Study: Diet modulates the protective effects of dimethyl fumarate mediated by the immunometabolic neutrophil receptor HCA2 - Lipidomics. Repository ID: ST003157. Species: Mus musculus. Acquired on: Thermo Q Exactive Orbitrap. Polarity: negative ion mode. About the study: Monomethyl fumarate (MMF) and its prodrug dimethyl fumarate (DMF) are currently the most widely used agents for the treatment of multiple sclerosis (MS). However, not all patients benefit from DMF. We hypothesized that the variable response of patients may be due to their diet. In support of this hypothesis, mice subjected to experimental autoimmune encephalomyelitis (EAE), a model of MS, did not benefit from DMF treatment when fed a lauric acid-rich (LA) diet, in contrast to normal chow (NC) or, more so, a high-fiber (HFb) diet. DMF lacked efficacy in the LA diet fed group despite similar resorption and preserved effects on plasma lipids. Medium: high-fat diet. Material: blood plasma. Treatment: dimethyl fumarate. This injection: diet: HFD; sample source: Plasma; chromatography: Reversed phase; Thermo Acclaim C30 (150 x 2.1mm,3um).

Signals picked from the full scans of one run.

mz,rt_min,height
694.400,28.23,7.3e4
761.494,28.23,4.7e4
750.463,28.23,3.7e4
666.369,28.60,7.5e4
862.849,29.75,3.9e4
1065.814,30.67,4.6e4
678.395,30.79,8.9e4
688.430,30.79,3.5e4
634.889,30.92,4.2e4
702.877,31.28,4.4e4
1269.770,31.52,3.6e4
793.840,31.77,4.2e4
1149.790,32.10,3.6e4
705.432,32.93,8.2e4
1210.992,32.93,3.6e4
650.363,32.95,5.2e4
566.901,33.12,3.6e4
983.789,33.50,4.2e4
798.552,33.52,7.5e4
690.449,33.52,5.3e4
762.490,33.52,4.2e4
687.429,33.54,9.8e4
668.366,33.54,5.1e4
816.554,33.54,5.1e4
674.726,33.54,3.9e4
672.446,33.57,5.1e4
734.458,33.57,5.1e4
728.473,33.57,4.7e4
861.828,33.64,3.6e4
915.802,33.86,4.9e4
634.889,33.96,3.6e4
978.760,33.96,3.5e4
679.397,34.40,3.9e4
842.784,34.42,3.9e4
1565.963,34.55,1.6e5
1465.970,34.55,1.6e5
1665.958,34.55,1.3e5
1365.976,34.55,1.1e5
779.827,34.55,6.8e4
1265.982,34.55,4.9e4
774.797,34.55,4.1e4
676.397,34.57,2.5e5
686.426,34.57,2.2e5
704.429,34.57,1.7e5
648.366,34.57,1.4e5
732.460,34.57,1.2e5
760.491,34.57,9.2e4
706.427,34.57,7.5e4
728.510,34.57,5.5e4
556.817,34.57,4.2e4
789.526,34.57,3.9e4
700.478,34.59,7.5e4
935.845,34.59,3.5e4
969.840,34.66,3.8e4
988.793,34.66,3.8e4
569.855,35.15,3.8e4
366.906,35.17,6.0e4
688.741,35.17,3.6e4
521.892,35.17,3.5e4
847.815,35.40,5.2e4
910.772,35.42,3.7e4
1565.962,35.62,1.3e5
1465.970,35.62,1.3e5
366.869,35.62,1.1e5
1665.958,35.62,1.0e5
1365.977,35.62,8.6e4
500.785,35.62,7.6e4
624.805,35.62,5.7e4
599.882,35.62,3.5e4
571.850,35.84,1.9e5
585.866,35.84,1.1e5
514.800,35.84,7.7e4
567.856,35.84,6.6e4
599.881,35.84,4.0e4
380.885,35.84,3.7e4
1272.761,35.87,3.7e4
788.523,35.97,7.1e4
553.840,35.97,5.4e4
935.845,36.02,3.6e4
733.463,36.04,6.6e4
684.747,36.04,4.2e4
619.772,36.41,6.0e4
428.070,36.43,6.3e4
638.337,36.43,4.6e4
718.481,36.43,4.6e4
722.431,36.43,4.2e4
844.585,36.43,3.9e4
826.584,36.45,4.9e4
581.871,36.47,3.6e4
701.481,36.52,4.7e4
672.412,36.52,3.7e4
771.523,36.58,4.8e4
770.520,36.66,9.9e4
503.882,36.66,4.8e4
352.854,36.69,1.6e5
557.834,36.69,1.2e5
420.841,36.69,1.1e5
643.852,36.69,7.9e4
711.840,36.69,7.4e4
537.769,36.69,5.6e4
589.880,36.69,4.3e4
670.901,36.73,8.1e5
602.914,36.73,8.1e5
806.876,36.73,8.0e5
1064.810,36.73,8.0e5
1132.798,36.73,7.4e5
874.864,36.73,6.5e5
942.851,36.73,6.5e5
1200.785,36.73,6.3e5
534.926,36.73,5.7e5
1010.839,36.73,5.5e5
452.923,36.73,5.3e5
1078.826,36.73,4.9e5
1146.815,36.73,4.8e5
1030.817,36.73,3.8e5
1350.776,36.73,3.5e5
1336.760,36.73,3.5e5
969.838,36.73,3.4e5
1214.801,36.73,3.3e5
1105.812,36.73,3.3e5
826.854,36.73,3.2e5
1404.746,36.73,3.2e5
1282.787,36.73,3.2e5
1268.771,36.73,3.2e5
1071.819,36.73,3.1e5
1098.803,36.73,3.0e5
1139.807,36.73,2.9e5
1037.824,36.73,2.9e5
1418.764,36.73,2.9e5
1003.831,36.73,2.9e5
799.868,36.73,2.7e5
901.850,36.73,2.6e5
1472.732,36.73,2.5e5
962.830,36.73,2.4e5
1173.801,36.73,2.4e5
935.843,36.73,2.4e5
1207.791,36.73,2.2e5
894.842,36.73,2.2e5
765.874,36.73,2.1e5
867.856,36.73,2.1e5
758.867,36.73,2.1e5
1166.791,36.73,2.0e5
690.879,36.73,2.0e5
1309.773,36.73,1.9e5
384.935,36.73,1.9e5
1234.777,36.73,1.9e5
466.938,36.73,1.9e5
833.862,36.73,1.8e5
1486.749,36.73,1.8e5
731.880,36.73,1.7e5
316.947,36.73,1.7e5
976.846,36.73,1.7e5
1540.722,36.73,1.7e5
888.881,36.73,1.7e5
820.892,36.73,1.6e5
1133.297,36.73,1.5e5
1622.723,36.73,1.3e5
956.869,36.73,1.3e5
1554.739,36.73,1.3e5
616.929,36.73,1.3e5
997.321,36.73,1.2e5
1160.830,36.73,1.2e5
1072.320,36.73,1.2e5
908.859,36.73,1.2e5
697.887,36.73,1.1e5
752.906,36.73,1.1e5
1344.759,36.73,1.1e5
1242.284,36.73,1.1e5
1024.858,36.73,1.0e5
684.918,36.73,1.0e5
548.942,36.73,8.8e4
800.369,36.73,7.3e4
1500.757,36.73,7.3e4
772.883,36.73,7.0e4
1092.842,36.73,6.8e4
1296.797,36.73,6.4e4
840.870,36.73,5.9e4
1228.812,36.73,5.3e4
604.872,36.73,5.3e4
740.848,36.73,4.8e4
398.950,36.73,4.7e4
1338.749,36.73,4.4e4
872.805,36.73,3.7e4
736.830,36.73,3.6e4
698.874,36.78,9.4e4
970.828,36.78,9.0e4
902.840,36.78,8.2e4
606.039,36.78,5.9e4
782.915,36.78,5.4e4
672.860,36.78,5.0e4
1358.762,36.78,4.9e4
600.854,36.78,4.3e4
984.840,36.78,4.3e4
808.840,36.78,4.1e4
918.890,36.78,3.5e4
668.843,36.78,3.5e4
329.030,36.82,2.8e5
694.864,36.82,2.0e5
762.851,36.82,1.7e5
626.876,36.82,1.7e5
558.888,36.82,1.3e5
966.814,36.82,1.1e5
844.854,36.82,9.4e4
766.863,36.82,7.5e4
834.850,36.82,7.0e4
492.916,36.82,7.0e4
560.904,36.82,7.0e4
630.887,36.82,6.4e4
1102.790,36.82,4.4e4
714.928,36.82,4.2e4
780.878,36.82,3.6e4
383.982,36.85,1.3e5
458.001,36.85,1.2e5
532.020,36.85,9.1e4
394.891,36.85,5.4e4
598.855,36.85,4.0e4
734.829,36.85,3.6e4
547.960,36.91,4.2e4
615.947,36.91,3.7e4
683.935,36.91,3.6e4
751.922,36.91,3.6e4
887.898,36.91,3.5e4
650.872,36.91,3.5e4
469.783,36.96,1.2e5
483.799,36.96,1.1e5
674.727,36.96,7.3e4
352.855,36.96,6.1e4
660.712,36.96,4.9e4
497.814,36.96,4.1e4
500.788,37.18,6.8e4
514.803,37.18,5.4e4
469.784,37.26,1.7e5
483.800,37.26,1.7e5
352.855,37.26,8.1e4
498.787,37.26,7.3e4
366.871,37.26,6.4e4
497.815,37.26,6.2e4
674.729,37.26,5.9e4
512.803,37.26,5.6e4
413.794,37.26,5.6e4
465.789,37.26,5.1e4
479.805,37.26,4.1e4
688.745,37.26,3.9e4
660.714,37.26,3.9e4
670.735,37.26,3.7e4
500.786,37.67,3.3e5
514.801,37.67,2.6e5
465.788,37.67,8.4e4
553.805,37.67,7.6e4
539.789,37.67,7.0e4
479.804,37.67,6.6e4
469.782,37.78,8.1e5
483.798,37.78,8.0e5
498.786,37.78,4.5e5
512.801,37.78,3.8e5
352.854,37.78,3.3e5
497.814,37.78,3.3e5
674.727,37.78,3.0e5
366.870,37.78,2.4e5
413.792,37.78,2.3e5
670.733,37.78,2.1e5
465.788,37.78,1.8e5
481.803,37.78,1.6e5
479.804,37.78,1.6e5
395.781,37.78,1.4e5
526.817,37.78,1.4e5
496.791,37.78,9.7e4
553.805,37.78,8.7e4
510.806,37.78,8.4e4
380.886,37.78,7.2e4
539.789,37.78,7.1e4
567.820,37.78,5.1e4
